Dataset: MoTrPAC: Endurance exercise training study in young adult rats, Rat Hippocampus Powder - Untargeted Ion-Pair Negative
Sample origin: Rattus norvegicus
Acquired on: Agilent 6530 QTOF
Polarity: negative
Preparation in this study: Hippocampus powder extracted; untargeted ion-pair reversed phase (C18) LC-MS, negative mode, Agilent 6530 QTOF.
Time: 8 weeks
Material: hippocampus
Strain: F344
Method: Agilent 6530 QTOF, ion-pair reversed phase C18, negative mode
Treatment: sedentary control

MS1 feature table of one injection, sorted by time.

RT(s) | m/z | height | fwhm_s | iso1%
818 | 445.199 | 2.9e3 | 5 | -
818 | 805.057 | 2.6e3 | 22 | -
818 | 821.050 | 2.3e3 | 25 | -
818 | 777.044 | 2.2e3 | 40 | -
818 | 831.057 | 1.8e3 | 21 | -
818 | 885.059 | 1.7e3 | 28 | 60
818 | 782.051 | 1.4e3 | 7 | -
818 | 776.049 | 1.4e3 | 28 | -
818 | 615.023 | 1.4e3 | 14 | -
818 | 143.991 | 1.4e3 | 10 | -
818 | 575.016 | 1.2e3 | 10 | -
818 | 926.070 | 1.1e3 | 16 | -
818 | 387.026 | 9.5e2 | 20 | -
818 | 644.037 | 9.2e2 | 20 | -
819 | 711.038 | 2.7e3 | 21 | 54
819 | 771.046 | 2.5e3 | 29 | 69
819 | 719.032 | 2.1e3 | 17 | -
819 | 783.047 | 2.1e3 | 31 | -
819 | 841.053 | 2.0e3 | 22 | -
819 | 723.041 | 1.9e3 | 43 | -
819 | 857.058 | 1.8e3 | 10 | 77
819 | 631.027 | 1.6e3 | 17 | -
819 | 863.069 | 1.6e3 | 10 | -
819 | 469.028 | 1.6e3 | 69 | -
819 | 726.050 | 1.4e3 | 24 | -
819 | 919.039 | 1.3e3 | 8 | -
819 | 641.035 | 1.3e3 | 10 | -
819 | 762.043 | 1.2e3 | 32 | -
819 | 601.031 | 1.2e3 | 10 | -
819 | 642.042 | 1.2e3 | 15 | -
819 | 660.040 | 1.1e3 | 18 | -
819 | 672.034 | 1.0e3 | 6 | -
819 | 924.067 | 9.4e2 | 9 | -
820 | 362.159 | 3.2e3 | 7 | -
820 | 785.048 | 2.1e3 | 42 | 62
820 | 743.042 | 2.0e3 | 46 | -
820 | 669.028 | 1.8e3 | 31 | -
820 | 901.064 | 1.7e3 | 19 | 63
820 | 816.053 | 1.6e3 | 16 | -
820 | 744.051 | 1.6e3 | 13 | -
820 | 875.060 | 1.5e3 | 20 | -
820 | 874.058 | 1.4e3 | 24 | -
820 | 907.074 | 1.2e3 | 13 | -
820 | 609.022 | 1.1e3 | 5 | -
820 | 569.019 | 9.9e2 | 15 | -
820 | 686.034 | 9.5e2 | 11 | -
820 | 650.033 | 9.1e2 | 13 | -
821 | 277.181 | 3.0e3 | 7 | 29
821 | 1166.696 | 3.0e3 | 38 | -
821 | 868.065 | 2.6e3 | 53 | -
821 | 791.041 | 2.4e3 | 37 | 63
821 | 809.048 | 2.3e3 | 22 | -
821 | 843.049 | 2.2e3 | 10 | -
821 | 817.062 | 2.0e3 | 7 | -
821 | 359.185 | 1.8e3 | 7 | -
821 | 861.063 | 1.8e3 | 7 | -
821 | 675.030 | 1.7e3 | 16 | -
821 | 740.042 | 1.6e3 | 25 | -
821 | 781.054 | 1.6e3 | 8 | -
821 | 844.065 | 1.5e3 | 26 | -
821 | 444.161 | 1.5e3 | 5 | -
821 | 848.052 | 1.4e3 | 17 | -
821 | 730.049 | 1.4e3 | 18 | -
821 | 655.029 | 1.1e3 | 6 | -
821 | 925.053 | 1.1e3 | 10 | -
821 | 680.042 | 1.0e3 | 9 | -
821 | 904.060 | 1.0e3 | 6 | -
821 | 900.059 | 8.9e2 | 8 | -
822 | 757.044 | 2.4e3 | 39 | 54
822 | 737.037 | 2.2e3 | 19 | -
822 | 829.062 | 2.1e3 | 13 | -
822 | 827.051 | 2.0e3 | 22 | -
822 | 801.055 | 2.0e3 | 22 | -
822 | 705.039 | 1.8e3 | 26 | -
822 | 661.027 | 1.8e3 | 19 | -
822 | 799.045 | 1.8e3 | 19 | -
822 | 849.057 | 1.6e3 | 19 | -
822 | 766.054 | 1.6e3 | 18 | -
822 | 655.013 | 1.5e3 | 19 | -
822 | 838.066 | 1.5e3 | 6 | -
822 | 728.040 | 1.4e3 | 36 | -
822 | 818.054 | 1.4e3 | 35 | -
822 | 708.045 | 1.4e3 | 32 | -
822 | 908.069 | 1.3e3 | 22 | -
822 | 758.034 | 1.3e3 | 13 | -
822 | 732.034 | 1.3e3 | 24 | -
822 | 880.057 | 1.2e3 | 15 | -
822 | 954.050 | 1.2e3 | 7 | -
822 | 750.049 | 1.1e3 | 17 | -
822 | 852.052 | 1.1e3 | 14 | -
822 | 710.046 | 1.1e3 | 5 | -
822 | 652.043 | 1.1e3 | 8 | -
822 | 936.062 | 9.1e2 | 5 | -
823 | 763.039 | 2.3e3 | 18 | -
823 | 797.048 | 2.2e3 | 47 | -
823 | 735.048 | 2.0e3 | 12 | -
823 | 709.026 | 1.7e3 | 16 | -
823 | 756.044 | 1.6e3 | 17 | -
823 | 788.051 | 1.5e3 | 14 | -
823 | 836.056 | 1.4e3 | 38 | -
823 | 794.062 | 1.3e3 | 17 | -
823 | 746.049 | 1.3e3 | 11 | -
823 | 692.035 | 1.2e3 | 14 | -
823 | 906.075 | 1.1e3 | 13 | -
823 | 921.071 | 1.1e3 | 19 | -
823 | 704.039 | 9.4e2 | 12 | -
824 | 811.046 | 2.0e3 | 10 | 65
824 | 231.944 | 2.0e3 | 14 | -
824 | 691.030 | 1.7e3 | 23 | -
824 | 673.021 | 1.7e3 | 17 | -
824 | 856.064 | 1.4e3 | 14 | -
824 | 653.025 | 1.4e3 | 17 | -
824 | 112.986 | 1.4e3 | 30 | -
824 | 914.056 | 1.2e3 | 11 | -
824 | 688.029 | 1.2e3 | 20 | -
824 | 658.040 | 1.2e3 | 11 | -
824 | 910.076 | 1.1e3 | 23 | -
824 | 876.063 | 1.1e3 | 22 | -
824 | 891.063 | 1.0e3 | 8 | -
824 | 591.014 | 9.7e2 | 13 | -
824 | 951.050 | 9.3e2 | 6 | -
824 | 676.039 | 9.2e2 | 4 | -
825 | 757.526 | 3.2e3 | 5 | 49
825 | 779.037 | 2.1e3 | 11 | -
825 | 731.033 | 2.0e3 | 10 | -
825 | 804.057 | 1.9e3 | 30 | -
825 | 749.035 | 1.9e3 | 20 | -
825 | 778.046 | 1.8e3 | 30 | -
825 | 822.055 | 1.7e3 | 17 | -
825 | 796.043 | 1.7e3 | 29 | -
825 | 854.065 | 1.6e3 | 17 | -
825 | 883.072 | 1.5e3 | 11 | 77
825 | 864.065 | 1.5e3 | 14 | -
825 | 710.035 | 1.4e3 | 13 | -
825 | 814.047 | 1.3e3 | 25 | -
825 | 768.048 | 1.3e3 | 15 | -
825 | 850.066 | 1.3e3 | 25 | -
825 | 955.973 | 1.0e3 | 10 | -
825 | 597.020 | 9.7e2 | 5 | -
825 | 920.082 | 9.4e2 | 11 | -
826 | 765.040 | 2.1e3 | 51 | -
826 | 995.660 | 2.0e3 | 5 | -
826 | 775.049 | 1.9e3 | 8 | -
826 | 715.034 | 1.8e3 | 15 | 70
826 | 835.568 | 1.8e3 | 5 | 42
826 | 800.057 | 1.6e3 | 32 | -
826 | 808.065 | 1.6e3 | 15 | -
826 | 828.058 | 1.6e3 | 34 | -
826 | 722.045 | 1.5e3 | 40 | -
826 | 806.048 | 1.5e3 | 25 | -
826 | 832.052 | 1.4e3 | 22 | -
826 | 754.060 | 1.3e3 | 8 | -
826 | 870.065 | 1.3e3 | 47 | -
826 | 770.042 | 1.2e3 | 15 | -
826 | 933.075 | 1.1e3 | 12 | -
826 | 882.080 | 1.1e3 | 14 | -
826 | 615.012 | 1.1e3 | 9 | -
827 | 515.315 | 4.3e3 | 7 | 35
827 | 525.344 | 3.7e3 | 6 | 27
827 | 747.036 | 2.1e3 | 22 | -
827 | 753.041 | 1.8e3 | 13 | -
827 | 782.482 | 1.8e3 | 6 | -
827 | 857.057 | 1.8e3 | 11 | -
827 | 693.037 | 1.6e3 | 11 | -
827 | 848.070 | 1.6e3 | 21 | -
827 | 832.593 | 1.6e3 | 5 | -
827 | 681.020 | 1.4e3 | 15 | -
827 | 793.522 | 1.2e3 | 5 | -
827 | 649.016 | 1.0e3 | 19 | -
827 | 587.016 | 9.7e2 | 10 | -
828 | 796.496 | 2.3e3 | 7 | 44
828 | 802.051 | 1.7e3 | 10 | -
828 | 798.060 | 1.7e3 | 16 | -
828 | 774.061 | 1.4e3 | 10 | -
828 | 881.052 | 1.1e3 | 15 | -
828 | 907.060 | 1.1e3 | 8 | -
828 | 63.993 | 9.2e2 | 9 | -
828 | 1039.027 | 9.0e2 | 13 | -
829 | 805.047 | 1.7e3 | 13 | -
829 | 789.051 | 1.7e3 | 8 | -
829 | 699.027 | 1.6e3 | 23 | -
829 | 679.036 | 1.5e3 | 7 | -
829 | 814.055 | 1.4e3 | 13 | -
829 | 838.056 | 1.4e3 | 24 | -
829 | 752.057 | 1.3e3 | 13 | -
829 | 748.049 | 1.3e3 | 14 | -
829 | 698.037 | 1.2e3 | 30 | -
829 | 889.052 | 1.1e3 | 8 | -
829 | 637.026 | 1.1e3 | 4 | -
829 | 678.019 | 9.9e2 | 8 | -
829 | 712.413 | 9.9e2 | 5 | -
830 | 840.054 | 1.5e3 | 11 | -
830 | 820.052 | 1.5e3 | 34 | -
830 | 872.065 | 1.4e3 | 31 | -
830 | 762.050 | 1.3e3 | 7 | -
830 | 830.057 | 1.3e3 | 17 | -
830 | 641.012 | 1.1e3 | 8 | -
830 | 886.050 | 1.0e3 | 7 | -
830 | 653.013 | 9.0e2 | 9 | -
831 | 826.045 | 1.5e3 | 35 | -
831 | 551.327 | 1.3e3 | 4 | -
831 | 894.067 | 1.1e3 | 8 | -
831 | 792.075 | 1.1e3 | 7 | -
832 | 807.040 | 1.8e3 | 9 | -
832 | 785.045 | 1.8e3 | 12 | -
832 | 896.080 | 1.6e3 | 11 | -
832 | 776.035 | 1.3e3 | 19 | -
832 | 846.063 | 1.3e3 | 18 | -
832 | 774.044 | 1.2e3 | 10 | -
832 | 878.064 | 1.2e3 | 21 | -
832 | 675.024 | 1.1e3 | 13 | -
833 | 815.049 | 1.7e3 | 4 | -
833 | 821.052 | 1.2e3 | 8 | -
833 | 890.062 | 1.0e3 | 27 | -
833 | 855.067 | 1.0e3 | 16 | -
833 | 595.997 | 9.8e2 | 4 | -
833 | 932.068 | 9.4e2 | 17 | -
834 | 496.307 | 2.0e3 | 10 | -
834 | 808.044 | 1.6e3 | 12 | -
834 | 880.070 | 1.3e3 | 12 | -
834 | 900.075 | 1.3e3 | 20 | -
834 | 806.066 | 1.1e3 | 7 | -
834 | 736.045 | 1.1e3 | 11 | -
834 | 827.051 | 1.1e3 | 13 | -
834 | 770.055 | 1.1e3 | 16 | -
834 | 493.333 | 1.0e3 | 6 | -
834 | 899.052 | 1.0e3 | 8 | -
834 | 902.077 | 9.8e2 | 14 | -
834 | 514.362 | 9.2e2 | 5 | -
834 | 910.074 | 8.9e2 | 4 | -
834 | 845.063 | 8.8e2 | 6 | -
835 | 367.213 | 3.4e3 | 7 | -
835 | 834.055 | 1.6e3 | 23 | -
835 | 758.037 | 1.5e3 | 15 | -
835 | 898.067 | 1.2e3 | 13 | -
835 | 912.062 | 1.0e3 | 12 | -
835 | 671.019 | 1.0e3 | 6 | -
835 | 1177.052 | 1.0e3 | 8 | -
835 | 863.059 | 9.8e2 | 12 | -
836 | 843.050 | 1.4e3 | 9 | -
836 | 744.041 | 1.3e3 | 7 | -
836 | 426.261 | 1.2e3 | 6 | -
836 | 796.060 | 1.2e3 | 8 | -
836 | 703.022 | 1.2e3 | 5 | -
836 | 1073.043 | 1.2e3 | 12 | -
837 | 1123.002 | 1.7e3 | 25 | -
837 | 387.026 | 1.2e3 | 30 | -
837 | 748.057 | 9.7e2 | 9 | -
838 | 468.254 | 1.9e3 | 8 | -
838 | 1085.062 | 1.6e3 | 13 | -
838 | 756.053 | 1.6e3 | 19 | -
838 | 1000.099 | 1.4e3 | 6 | -
838 | 1181.062 | 1.4e3 | 9 | -
838 | 745.039 | 1.2e3 | 4 | -
838 | 660.193 | 1.2e3 | 4 | -
838 | 1187.054 | 8.9e2 | 9 | -
839 | 411.250 | 3.0e3 | 6 | -
839 | 741.039 | 1.6e3 | 8 | -
839 | 985.016 | 1.4e3 | 6 | -
839 | 830.146 | 1.3e3 | 9 | -
839 | 751.037 | 1.3e3 | 9 | -
839 | 801.039 | 1.2e3 | 8 | -
839 | 856.051 | 1.1e3 | 16 | -
839 | 745.170 | 1.1e3 | 5 | -
839 | 726.049 | 1.1e3 | 11 | -
839 | 824.048 | 1.0e3 | 10 | -
839 | 989.047 | 1.0e3 | 15 | -
839 | 947.033 | 9.8e2 | 19 | -
839 | 896.066 | 9.5e2 | 9 | -
839 | 766.039 | 8.9e2 | 11 | -
840 | 571.854 | 3.6e3 | 46 | -
840 | 473.220 | 2.1e3 | 20 | -
840 | 1151.060 | 1.3e3 | 8 | -
840 | 1113.047 | 1.1e3 | 7 | -
840 | 1062.038 | 9.8e2 | 9 | -
840 | 1015.047 | 9.6e2 | 6 | -
840 | 852.060 | 9.2e2 | 7 | -
840 | 815.039 | 9.0e2 | 8 | -
841 | 1166.696 | 3.5e3 | 34 | -
841 | 1038.022 | 1.8e3 | 34 | -
841 | 759.025 | 1.0e3 | 14 | -
841 | 683.011 | 9.3e2 | 7 | -
841 | 791.036 | 8.8e2 | 11 | -
842 | 1139.059 | 1.3e3 | 12 | -
842 | 1118.053 | 1.1e3 | 11 | -
842 | 1074.060 | 1.1e3 | 6 | -
842 | 944.058 | 9.7e2 | 8 | 87
842 | 966.061 | 9.3e2 | 10 | -
842 | 848.056 | 9.1e2 | 18 | -
843 | 468.280 | 1.5e3 | 9 | -
843 | 1059.045 | 1.3e3 | 8 | -
843 | 402.297 | 1.0e3 | 8 | -
843 | 1000.075 | 1.0e3 | 7 | -
843 | 786.049 | 9.6e2 | 7 | -
843 | 932.068 | 9.4e2 | 9 | -
844 | 741.809 | 3.5e3 | 60 | -
844 | 1189.064 | 1.7e3 | 7 | -
844 | 1039.038 | 1.6e3 | 25 | 83
844 | 1035.054 | 1.3e3 | 5 | -
844 | 1051.043 | 1.3e3 | 17 | -
844 | 955.972 | 8.8e2 | 10 | -
845 | 1113.057 | 1.9e3 | 7 | -
845 | 953.045 | 1.9e3 | 79 | -
845 | 1197.064 | 1.4e3 | 12 | -
845 | 1191.058 | 1.4e3 | 14 | -
845 | 474.978 | 1.2e3 | 21 | -
845 | 1086.061 | 1.1e3 | 11 | -
845 | 486.258 | 1.0e3 | 5 | -
845 | 968.055 | 9.7e2 | 6 | -
845 | 469.283 | 9.0e2 | 11 | -
846 | 401.899 | 3.0e3 | 69 | -
846 | 391.289 | 2.3e3 | 29 | -
846 | 1107.048 | 1.7e3 | 34 | -
846 | 1109.053 | 1.5e3 | 17 | -
846 | 1112.072 | 1.2e3 | 10 | -
846 | 862.050 | 1.0e3 | 15 | -
846 | 115.921 | 1.0e3 | 8 | -
846 | 574.310 | 9.6e2 | 6 | -
846 | 884.048 | 9.1e2 | 7 | -
846 | 1100.072 | 9.1e2 | 8 | -
847 | 1193.058 | 2.1e3 | 30 | -
847 | 1179.057 | 1.9e3 | 29 | -
847 | 1026.057 | 1.2e3 | 9 | -
847 | 1019.035 | 1.2e3 | 13 | -
847 | 987.037 | 1.1e3 | 28 | -
847 | 1052.060 | 1.1e3 | 8 | -
847 | 978.054 | 1.1e3 | 12 | -
847 | 1013.029 | 1.0e3 | 7 | -
847 | 997.022 | 9.7e2 | 9 | -
847 | 988.063 | 9.4e2 | 8 | -
847 | 955.044 | 9.3e2 | 12 | -
848 | 1081.719 | 4.3e3 | 37 | -
848 | 1138.068 | 1.6e3 | 7 | -
848 | 999.035 | 1.3e3 | 19 | -
848 | 1122.077 | 1.1e3 | 6 | -
848 | 942.055 | 9.0e2 | 15 | -
849 | 1157.055 | 1.9e3 | 22 | -
849 | 1191.050 | 1.7e3 | 16 | -
849 | 1089.046 | 1.6e3 | 8 | -
849 | 1032.067 | 1.6e3 | 12 | -
849 | 1075.052 | 1.5e3 | 15 | -
849 | 993.042 | 1.5e3 | 16 | -
849 | 1069.046 | 1.4e3 | 20 | -
849 | 934.044 | 1.2e3 | 17 | -
849 | 969.042 | 1.1e3 | 18 | -
849 | 1021.053 | 1.1e3 | 17 | -
849 | 998.060 | 1.0e3 | 12 | -
849 | 1154.076 | 1.0e3 | 9 | -
849 | 1015.028 | 9.2e2 | 9 | -
849 | 449.334 | 9.2e2 | 5 | -
850 | 1038.032 | 2.3e3 | 20 | -
850 | 1097.045 | 1.6e3 | 16 | -
850 | 1166.074 | 1.6e3 | 8 | -
850 | 985.018 | 1.4e3 | 19 | -
850 | 1142.057 | 1.2e3 | 18 | -
850 | 1005.042 | 1.2e3 | 7 | -
850 | 1011.034 | 1.1e3 | 13 | -
850 | 415.352 | 9.8e2 | 11 | -
850 | 826.035 | 9.6e2 | 7 | -
851 | 996.741 | 4.1e3 | 77 | -
851 | 1101.041 | 2.0e3 | 6 | -
851 | 1129.050 | 2.0e3 | 21 | 69
851 | 1093.045 | 1.9e3 | 30 | -
851 | 1177.062 | 1.8e3 | 18 | -
851 | 1071.047 | 1.8e3 | 16 | 79
851 | 1159.056 | 1.8e3 | 21 | -
851 | 1155.051 | 1.7e3 | 20 | -
851 | 1115.043 | 1.7e3 | 17 | -
851 | 1035.035 | 1.6e3 | 13 | -
851 | 1132.064 | 1.4e3 | 6 | -
851 | 996.043 | 1.3e3 | 6 | -
851 | 1009.033 | 1.3e3 | 21 | -
851 | 1042.053 | 1.3e3 | 12 | -
851 | 1025.037 | 1.2e3 | 14 | -
851 | 1056.062 | 1.2e3 | 13 | 93
851 | 961.047 | 9.9e2 | 6 | -
851 | 920.061 | 8.9e2 | 12 | -
851 | 963.038 | 8.9e2 | 7 | -
851 | 1124.202 | 8.9e2 | 7 | -
852 | 911.764 | 4.0e3 | 65 | -
852 | 1123.021 | 2.6e3 | 18 | -
852 | 1153.054 | 2.1e3 | 26 | -
852 | 1175.058 | 2.1e3 | 27 | -
852 | 1108.067 | 2.0e3 | 19 | -
852 | 1171.060 | 1.9e3 | 19 | -
852 | 1181.050 | 1.8e3 | 29 | -
852 | 1187.059 | 1.8e3 | 17 | -
852 | 1111.056 | 1.7e3 | 31 | -
852 | 1081.042 | 1.7e3 | 26 | -
852 | 1151.058 | 1.7e3 | 9 | -
852 | 1064.062 | 1.6e3 | 14 | -
852 | 1149.056 | 1.6e3 | 26 | -
852 | 546.261 | 1.6e3 | 12 | -
852 | 1075.043 | 1.6e3 | 12 | -
852 | 1163.054 | 1.6e3 | 25 | -
852 | 1067.031 | 1.5e3 | 17 | -
852 | 1060.054 | 1.4e3 | 12 | -
852 | 1047.046 | 1.4e3 | 26 | -
852 | 1128.073 | 1.3e3 | 13 | -
852 | 948.050 | 1.3e3 | 8 | -
